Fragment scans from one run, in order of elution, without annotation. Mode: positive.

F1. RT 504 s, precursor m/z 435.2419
131.0810 = 55; 147.9989 = 76; 149.0587 = 55; 219.0648 = 66; 226.9597 = 67; 297.2350 = 73; 301.1689 = 54; 314.3075 = 55;
314.6736 = 73; 320.8613 = 100; 348.1478 = 66; 357.1453 = 55; 358.1952 = 72; 371.1749 = 67; 378.2852 = 84; 382.2118 = 84;
384.8226 = 67

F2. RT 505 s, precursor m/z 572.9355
97.1065 = 43; 223.7757 = 37; 227.9503 = 31; 263.1258 = 35; 279.7577 = 30; 301.2211 = 43; 350.8413 = 32; 351.3447 = 33;
356.8261 = 35; 372.8371 = 32; 373.3367 = 41; 373.8752 = 42; 396.1071 = 31; 420.3182 = 61; 421.3550 = 32; 433.9360 = 43;
439.1468 = 30; 475.5261 = 34; 484.4482 = 36; 492.4678 = 33; 513.4656 = 38; 521.9775 = 38; 522.4910 = 36; 543.9796 = 32;
564.5106 = 33; 566.4979 = 34; 569.3963 = 100; 569.9319 = 35

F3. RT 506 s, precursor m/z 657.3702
187.0370 = 27; 211.1024 = 22; 259.1714 = 21; 263.1246 = 27; 286.1277 = 20; 297.1367 = 25; 311.2850 = 21; 337.1879 = 26;
343.2362 = 23; 350.1122 = 21; 419.3260 = 48; 430.9167 = 29; 452.5461 = 23; 461.9192 = 21; 467.2158 = 21; 467.3706 = 22;
528.8153 = 21; 546.1553 = 22; 597.7889 = 23; 608.6772 = 30; 609.6053 = 22; 621.4035 = 29; 624.0551 = 27; 625.9901 = 28;
638.4326 = 31; 654.5002 = 33; 655.4366 = 100; 655.5799 = 31

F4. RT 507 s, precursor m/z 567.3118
151.8906 = 44; 158.9625 = 32; 165.1120 = 32; 173.0730 = 34; 174.0271 = 32; 176.0330 = 39; 216.9211 = 40; 226.9513 = 100;
235.1264 = 57; 276.0897 = 40; 283.2631 = 61; 288.1541 = 32; 327.2905 = 31; 350.9094 = 50; 361.8248 = 32; 401.2254 = 59;
413.2714 = 38; 430.9113 = 36; 490.2933 = 41; 504.7706 = 31; 506.5738 = 36; 546.4374 = 33; 547.4673 = 52; 547.8539 = 33;
563.8788 = 41; 565.2676 = 48; 565.4842 = 47; 565.5291 = 34

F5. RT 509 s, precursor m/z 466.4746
109.1072 = 60; 173.0127 = 47; 198.0690 = 50; 215.1370 = 48; 242.2798 = 40; 292.0174 = 46; 324.8972 = 49; 381.1946 = 42;
383.1590 = 41; 398.1779 = 43; 418.2494 = 57; 463.3442 = 47; 463.3928 = 36; 464.3756 = 100

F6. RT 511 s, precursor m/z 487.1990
100.0781 = 92; 151.0970 = 63; 153.0427 = 59; 166.0849 = 70; 177.1275 = 65; 178.1140 = 62; 197.0705 = 62; 200.9526 = 86;
236.9482 = 62; 247.8334 = 57; 268.1334 = 67; 313.2714 = 59; 319.0276 = 56; 340.2013 = 56; 353.1304 = 59; 355.7939 = 59;
367.2396 = 87; 389.6870 = 65; 392.2365 = 79; 401.1732 = 57; 406.1701 = 46; 421.3599 = 75; 442.2010 = 68; 455.2393 = 100;
475.7614 = 63; 485.3356 = 57; 485.3678 = 76

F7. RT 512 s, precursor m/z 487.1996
156.1378 = 27; 189.1300 = 33; 194.9312 = 36; 200.9555 = 36; 225.0819 = 31; 234.9464 = 27; 268.1318 = 34; 272.1266 = 39;
282.9023 = 40; 326.9485 = 36; 327.8018 = 35; 365.1441 = 38; 367.2535 = 27; 368.2342 = 27; 372.8380 = 33; 378.1899 = 27;
387.3576 = 28; 393.2660 = 36; 420.3340 = 42; 422.1529 = 29; 433.7109 = 35; 442.1930 = 39; 443.1978 = 29; 455.2346 = 100;
457.2142 = 27; 485.2968 = 30

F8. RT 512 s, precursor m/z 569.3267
110.0320 = 16; 149.1321 = 14; 163.9711 = 20; 215.0846 = 13; 221.1380 = 14; 241.1940 = 16; 262.1333 = 19; 283.2586 = 17;
284.2627 = 19; 287.1922 = 18; 288.9213 = 14; 294.9421 = 14; 295.1711 = 14; 313.2082 = 16; 362.9307 = 15; 392.9898 = 15;
418.1396 = 15; 429.3419 = 16; 451.1671 = 14; 471.9630 = 17; 492.4853 = 16; 502.1230 = 15; 533.8559 = 22; 549.4952 = 16;
551.3944 = 15; 563.9827 = 14; 564.8005 = 18; 567.3842 = 100

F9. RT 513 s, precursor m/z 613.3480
105.0675 = 21; 141.0510 = 20; 142.9431 = 21; 187.1459 = 21; 229.1632 = 20; 252.8867 = 24; 270.9889 = 23; 271.0773 = 24;
302.1932 = 25; 331.2658 = 18; 337.8569 = 24; 343.2694 = 18; 373.9955 = 22; 391.4531 = 22; 403.9843 = 18; 414.1092 = 22;
419.3206 = 20; 441.8459 = 20; 453.1728 = 20; 480.8097 = 18; 500.2923 = 18; 554.3702 = 21; 557.3585 = 19; 562.0754 = 26;
608.2845 = 21; 610.2815 = 20; 611.3243 = 21; 611.4100 = 100

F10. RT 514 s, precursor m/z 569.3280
158.9647 = 36; 163.1339 = 38; 214.0470 = 39; 226.2167 = 39; 263.1330 = 48; 265.2481 = 42; 268.3031 = 36; 284.2695 = 42;
288.9315 = 36; 292.0720 = 34; 294.9388 = 34; 296.0779 = 34; 314.2974 = 38; 317.3207 = 48; 377.2310 = 40; 392.8795 = 42;
503.8412 = 37; 531.3304 = 34; 533.8469 = 40; 538.3110 = 44; 543.8467 = 50; 550.2971 = 43; 566.3102 = 48; 567.3080 = 64;
567.3865 = 100; 567.4456 = 34; 567.6273 = 37; 569.3203 = 63

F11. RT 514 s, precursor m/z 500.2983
142.0714 = 43; 158.9625 = 43; 212.0460 = 49; 226.9512 = 100; 243.1234 = 46; 310.1346 = 44; 359.0181 = 46; 363.1394 = 51;
392.0320 = 39; 439.6695 = 62; 462.4069 = 53; 462.9290 = 44; 471.7643 = 53; 472.2788 = 57; 480.1249 = 43; 483.2955 = 58;
486.3492 = 49; 496.8224 = 54; 497.3259 = 61; 497.4746 = 57; 497.8564 = 54; 498.4142 = 42; 498.6069 = 44

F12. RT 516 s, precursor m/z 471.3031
97.0303 = 34; 99.0815 = 44; 145.0563 = 28; 147.0401 = 49; 170.9955 = 36; 200.0258 = 28; 200.9471 = 38; 265.9615 = 31;
309.1682 = 34; 312.1949 = 31; 336.1415 = 50; 344.1363 = 30; 346.6583 = 30; 393.3647 = 29; 404.2122 = 31; 406.2229 = 34;
408.7333 = 30; 417.1557 = 28; 458.9092 = 32; 463.2568 = 100; 463.7600 = 35; 464.2642 = 64; 468.5370 = 54; 469.5343 = 36

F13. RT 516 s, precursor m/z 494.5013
109.0989 = 62; 149.1006 = 52; 219.0863 = 49; 226.9586 = 100; 283.1668 = 63; 283.2577 = 76; 288.9287 = 58; 289.1412 = 59;
347.2253 = 59; 356.9044 = 58; 364.2246 = 54; 373.2186 = 62; 388.7805 = 68; 398.8694 = 52; 429.1194 = 62; 468.1409 = 75;
474.2830 = 51; 477.3907 = 73; 491.3624 = 39

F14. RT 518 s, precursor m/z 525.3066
47.9533 = 6; 151.0385 = 5; 232.1188 = 6; 270.3182 = 6; 284.2663 = 4; 291.1751 = 5; 363.0410 = 7; 402.7058 = 6;
412.4187 = 5; 434.7852 = 4; 459.8905 = 6; 472.2662 = 5; 472.7722 = 6; 484.3725 = 5; 491.1620 = 6; 497.8434 = 5;
511.3190 = 5; 522.5957 = 100; 523.2610 = 5; 523.3630 = 16; 523.5994 = 63

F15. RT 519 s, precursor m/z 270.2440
128.9534 = 72; 184.2337 = 58; 187.9906 = 72; 195.1313 = 65; 195.9187 = 65; 225.1174 = 72; 227.8637 = 67; 242.1715 = 100;
254.8809 = 73

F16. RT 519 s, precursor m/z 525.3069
122.0791 = 7; 168.0654 = 9; 201.0148 = 9; 214.0819 = 7; 218.1243 = 9; 227.0745 = 7; 234.0749 = 7; 243.1199 = 15;
270.1542 = 7; 321.1281 = 9; 325.1592 = 7; 337.1147 = 7; 344.1989 = 7; 357.2181 = 8; 369.1894 = 7; 407.7563 = 9;
434.2539 = 8; 444.4302 = 8; 455.7008 = 7; 459.3397 = 8; 470.4513 = 7; 472.2700 = 7; 486.1297 = 10; 522.1859 = 7;
522.5978 = 100; 523.3558 = 24; 523.5986 = 94; 523.7985 = 7

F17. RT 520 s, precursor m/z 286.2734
107.9630 = 75; 158.1181 = 92; 205.1433 = 74; 269.2262 = 83; 270.2752 = 75; 284.2907 = 98; 284.3499 = 100

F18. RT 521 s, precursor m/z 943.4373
259.0817 = 11; 263.1748 = 10; 347.0952 = 41; 363.0894 = 18; 431.3107 = 11; 477.1562 = 15; 519.2015 = 41; 520.2060 = 16;
573.4254 = 11; 591.2187 = 17; 593.2437 = 10; 609.3580 = 11; 611.3714 = 9; 619.2589 = 9; 657.3414 = 56; 673.3044 = 9;
674.3312 = 16; 729.3653 = 100; 729.5118 = 14; 730.3690 = 76; 731.3881 = 17; 771.4145 = 11; 772.4149 = 13; 789.4156 = 13;
801.4227 = 10; 805.4059 = 9; 813.4290 = 11; 925.5514 = 24

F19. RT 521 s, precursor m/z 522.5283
128.0692 = 71; 182.1251 = 61; 216.2446 = 62; 243.1235 = 68; 256.0989 = 68; 263.1232 = 62; 270.3195 = 58; 309.2696 = 58;
320.8643 = 100; 337.2206 = 58; 380.0418 = 59; 381.1364 = 91; 409.3932 = 67; 413.2551 = 80; 415.4342 = 67; 424.1053 = 89;
433.1682 = 56; 436.3295 = 73; 455.7050 = 59; 467.7921 = 62; 472.1884 = 56; 481.1367 = 77; 490.3107 = 74; 490.8175 = 64;
494.2089 = 56; 519.5038 = 73; 519.8077 = 61; 520.4566 = 70

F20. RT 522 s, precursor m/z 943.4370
201.0340 = 13; 257.0631 = 14; 347.0972 = 19; 363.0899 = 15; 405.1342 = 14; 431.3175 = 13; 463.1245 = 12; 477.1557 = 17;
519.2027 = 43; 520.2096 = 11; 609.3600 = 14; 617.2473 = 10; 639.3707 = 14; 657.3461 = 49; 658.3515 = 10; 673.2972 = 11;
674.3002 = 15; 687.3080 = 11; 716.3472 = 10; 729.3647 = 100; 730.3700 = 39; 731.3677 = 21; 801.4313 = 15; 813.4185 = 76;
814.4273 = 29; 815.4299 = 19; 841.4702 = 13; 925.5422 = 16

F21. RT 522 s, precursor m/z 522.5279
167.0247 = 52; 224.9146 = 55; 226.9544 = 45; 252.9814 = 48; 259.0367 = 62; 267.2023 = 52; 268.2930 = 47; 270.3173 = 100;
289.1781 = 74; 309.2973 = 45; 328.1582 = 51; 331.2618 = 45; 338.1638 = 49; 359.1986 = 51; 371.1491 = 47; 374.6649 = 64;
419.3486 = 48; 440.2366 = 45; 465.2776 = 48; 471.7681 = 51; 483.2905 = 55; 485.1689 = 47; 485.4012 = 74; 518.8459 = 48;
519.2495 = 52; 519.3220 = 48; 520.4244 = 56; 520.5754 = 58

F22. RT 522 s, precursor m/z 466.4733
149.0129 = 59; 154.9044 = 78; 175.9616 = 62; 184.0203 = 59; 209.1898 = 63; 226.7655 = 56; 240.1504 = 53; 243.9457 = 59;
271.9294 = 54; 272.9377 = 63; 307.1245 = 56; 325.1625 = 100; 334.3109 = 51; 337.7395 = 53; 338.1857 = 57; 339.2440 = 53;
365.1552 = 51; 399.0358 = 51; 402.2060 = 62; 417.3584 = 82; 426.2220 = 53; 430.2944 = 75; 442.2094 = 56; 444.1488 = 63;
463.3182 = 59; 463.7723 = 68; 464.3167 = 68

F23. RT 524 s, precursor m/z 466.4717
194.9283 = 51; 208.8360 = 41; 211.2063 = 42; 228.0588 = 57; 236.1066 = 50; 242.2869 = 100; 270.3109 = 49; 283.0962 = 57;
285.2731 = 41; 301.2078 = 47; 326.1428 = 48; 326.8475 = 52; 335.8771 = 49; 366.7081 = 60; 367.0931 = 41; 371.1913 = 49;
372.2040 = 63; 380.8060 = 52; 404.8281 = 44; 421.3190 = 44; 458.4058 = 60; 460.6964 = 49; 463.3061 = 41; 463.4080 = 36;
463.7809 = 65; 464.3766 = 45

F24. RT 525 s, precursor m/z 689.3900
159.1205 = 86; 175.1813 = 87; 215.1721 = 86; 226.9515 = 83; 232.1367 = 52; 291.1578 = 57; 298.2765 = 55; 313.2786 = 70;
350.8944 = 61; 356.2860 = 52; 421.9117 = 54; 425.7788 = 55; 432.1665 = 52; 490.1382 = 48; 505.2265 = 61; 511.2999 = 58;
530.2804 = 62; 549.3824 = 83; 607.3522 = 58; 621.7605 = 55; 628.8458 = 65; 652.4095 = 57; 656.2727 = 58; 660.4695 = 62;
684.9463 = 64; 685.3525 = 72; 686.3806 = 49; 687.4403 = 100

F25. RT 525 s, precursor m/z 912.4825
107.9650 = 27; 148.9281 = 32; 189.9929 = 44; 200.1608 = 35; 201.0458 = 35; 201.1657 = 31; 226.9545 = 58; 288.9210 = 29;
299.2050 = 38; 311.2498 = 26; 341.1270 = 27; 359.2216 = 42; 387.2362 = 28; 410.3116 = 30; 435.1582 = 35; 455.2421 = 33;
541.2787 = 29; 547.2018 = 27; 547.3881 = 29; 733.5278 = 33; 777.3226 = 27; 778.8156 = 32; 787.4073 = 38; 833.8978 = 40;
857.0517 = 28; 909.5458 = 49; 909.6462 = 100; 910.6572 = 47

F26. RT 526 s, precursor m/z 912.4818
132.9883 = 52; 145.1112 = 68; 158.9598 = 48; 202.1644 = 53; 211.1427 = 45; 226.9498 = 45; 243.9364 = 46; 249.0188 = 47;
329.2044 = 46; 335.8661 = 45; 352.1738 = 47; 447.8888 = 51; 498.9041 = 47; 525.2518 = 52; 636.8492 = 46; 656.0021 = 48;
735.3594 = 47; 759.8355 = 53; 769.9612 = 67; 785.5680 = 53; 804.7599 = 49; 805.4883 = 46; 826.2268 = 46; 865.3896 = 48;
893.4525 = 55; 900.5263 = 55; 909.6372 = 100; 910.6312 = 74

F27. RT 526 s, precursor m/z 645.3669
107.9717 = 72; 120.0342 = 76; 169.0650 = 60; 250.1631 = 49; 258.1248 = 64; 277.1418 = 57; 299.1016 = 51; 301.1595 = 60;
304.8899 = 60; 333.1041 = 51; 360.8901 = 60; 375.3277 = 64; 376.9176 = 59; 377.1533 = 47; 395.2173 = 53; 425.3434 = 47;
466.8154 = 52; 530.4083 = 56; 544.4308 = 55; 547.0106 = 56; 559.2150 = 67; 602.4824 = 51; 622.7527 = 49; 624.4720 = 49;
642.3444 = 100; 642.4251 = 48; 643.2626 = 64; 643.4338 = 71

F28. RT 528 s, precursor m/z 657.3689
308.1647 = 51; 653.5052 = 70; 655.4225 = 81; 657.3723 = 100

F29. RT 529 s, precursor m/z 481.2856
175.1107 = 24; 185.0129 = 24; 188.9773 = 23; 201.0099 = 23; 201.0664 = 26; 219.0192 = 27; 219.0552 = 24; 253.0171 = 24;
282.0904 = 29; 284.2668 = 32; 307.1570 = 24; 323.1325 = 25; 328.1719 = 39; 337.1614 = 27; 337.6594 = 100; 346.1711 = 22;
351.2049 = 30; 369.1992 = 33; 409.1915 = 24; 409.7004 = 23; 410.2040 = 24; 410.6958 = 22; 432.8506 = 24; 455.2986 = 24;
464.5070 = 25; 471.2560 = 70; 471.7600 = 30; 479.3002 = 25

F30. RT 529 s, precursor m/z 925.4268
205.1267 = 22; 219.0493 = 18; 220.9197 = 13; 226.9532 = 46; 242.9252 = 26; 311.2658 = 16; 327.2337 = 23; 388.8404 = 15;
447.3516 = 13; 454.1742 = 13; 495.2903 = 14; 515.9060 = 15; 550.3311 = 15; 565.4785 = 14; 589.8723 = 14; 657.3408 = 24;
658.3543 = 17; 662.8975 = 13; 672.3378 = 15; 681.3078 = 13; 703.1324 = 13; 763.4770 = 13; 810.0889 = 13; 834.6129 = 13;
922.0041 = 100; 922.1660 = 13; 922.5817 = 13; 923.0078 = 24

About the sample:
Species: Cyanobacteria
Instrument: maXis
Preparation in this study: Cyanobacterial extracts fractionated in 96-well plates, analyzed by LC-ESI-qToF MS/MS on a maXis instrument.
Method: LC-ESI-qToF MS/MS, maXis
Project: Cyanobacteria
